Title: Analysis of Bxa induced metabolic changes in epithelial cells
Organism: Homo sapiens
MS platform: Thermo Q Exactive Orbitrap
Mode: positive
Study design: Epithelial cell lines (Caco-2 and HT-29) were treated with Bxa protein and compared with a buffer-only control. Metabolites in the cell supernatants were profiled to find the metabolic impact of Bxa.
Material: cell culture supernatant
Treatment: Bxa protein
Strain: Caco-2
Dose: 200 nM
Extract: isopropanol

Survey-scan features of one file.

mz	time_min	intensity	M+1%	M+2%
316.285	5.68	6.1e4	-	-
314.086	5.68	5.1e4	13	-
250.178	5.69	4.7e4	-	-
356.093	5.69	4.5e4	-	-
535.401	5.69	3.7e4	52	-
485.356	5.69	2.4e4	-	-
277.090	5.69	1.0e5	-	-
272.295	5.70	1.2e5	17	-
288.280	5.70	3.0e4	-	-
205.063	5.70	2.7e4	-	-
494.812	5.70	2.3e4	-	-
182.985	5.70	1.1e5	-	-
89.507	5.70	5.8e4	-	-
113.964	5.70	5.6e4	-	-
159.969	5.70	4.2e4	-	-
184.986	5.70	3.6e4	-	-
131.930	5.70	2.3e4	-	-
485.858	5.70	2.0e4	-	-
174.953	5.70	1.9e4	-	-
332.331	5.71	1.5e5	24	3
172.956	5.71	8.2e4	-	-
260.165	5.71	1.8e4	-	-
267.098	5.72	1.8e4	-	-
192.052	5.72	1.8e4	-	-
420.348	5.73	2.8e4	-	-
302.124	5.73	2.6e4	18	-
441.344	5.73	2.3e4	-	-
524.362	5.73	2.1e4	45	-
344.353	5.73	2.1e4	24	-
270.316	5.74	4.1e4	20	-
288.280	5.74	3.1e4	-	-
316.332	5.74	2.9e4	-	-
266.173	5.74	2.8e4	-	-
334.311	5.74	4.0e4	25	-
590.313	5.74	1.8e4	-	-
392.316	5.75	6.9e4	27	-
316.309	5.75	2.9e4	-	-
289.080	5.75	2.2e4	-	-
414.431	5.76	2.9e4	-	-
304.300	5.76	1.4e5	20	-
571.430	5.76	6.1e4	57	-
289.288	5.76	1.8e4	-	-
203.053	5.77	5.3e4	-	-
374.327	5.77	3.5e4	-	-
404.172	5.77	2.6e4	23	-
394.299	5.77	2.0e4	-	-
84.044	5.78	1.1e5	-	-
288.280	5.78	7.1e4	-	-
354.243	5.78	5.6e4	23	-
344.122	5.78	3.9e4	-	-
299.162	5.78	1.1e5	12	-
321.144	5.78	4.9e4	13	-
172.956	5.79	1.3e5	-	-
113.964	5.79	1.2e5	-	-
131.053	5.79	5.4e4	12	-
131.930	5.79	5.0e4	-	-
174.953	5.79	4.2e4	-	-
154.990	5.79	2.7e4	-	-
328.892	5.79	2.0e4	-	-
174.957	5.79	2.0e4	-	-
97.969	5.79	1.8e4	-	-
322.140	5.80	2.0e4	-	-
138.091	5.80	2.0e4	-	-
288.299	5.80	6.6e4	-	-
89.507	5.81	6.7e4	-	-
271.001	5.81	5.5e4	-	-
386.400	5.81	2.3e4	36	-
392.184	5.82	1.8e4	-	-
557.414	5.82	2.2e4	77	-
334.274	5.83	1.9e4	-	-
368.426	5.84	1.5e5	25	-
280.091	5.84	1.1e5	-	-
286.311	5.84	3.7e4	17	-
515.210	5.84	3.5e4	26	-
426.082	5.84	2.2e4	-	-
174.014	5.85	1.5e5	-	-
303.057	5.85	1.1e5	-	-
72.073	5.85	1.8e4	-	-
507.370	5.85	1.8e4	52	-
280.191	5.85	7.2e4	20	-
366.267	5.85	5.6e4	16	-
72.072	5.85	2.5e4	-	-
316.311	5.85	2.3e4	-	-
290.296	5.87	1.9e5	-	-
393.210	5.87	2.6e4	-	-
182.985	5.88	1.4e5	-	-
124.087	5.88	1.1e5	-	-
113.964	5.88	8.8e4	-	-
172.956	5.88	8.5e4	-	-
271.001	5.88	7.5e4	-	-
260.972	5.88	7.1e4	-	-
89.507	5.88	6.0e4	-	-
159.969	5.88	5.8e4	-	-
131.930	5.88	3.6e4	-	-
313.012	5.88	3.1e4	-	-
334.994	5.88	2.6e4	-	-
174.953	5.88	2.5e4	-	-
316.332	5.88	2.4e4	-	-
262.970	5.88	2.1e4	-	-
288.299	5.88	7.9e4	-	-
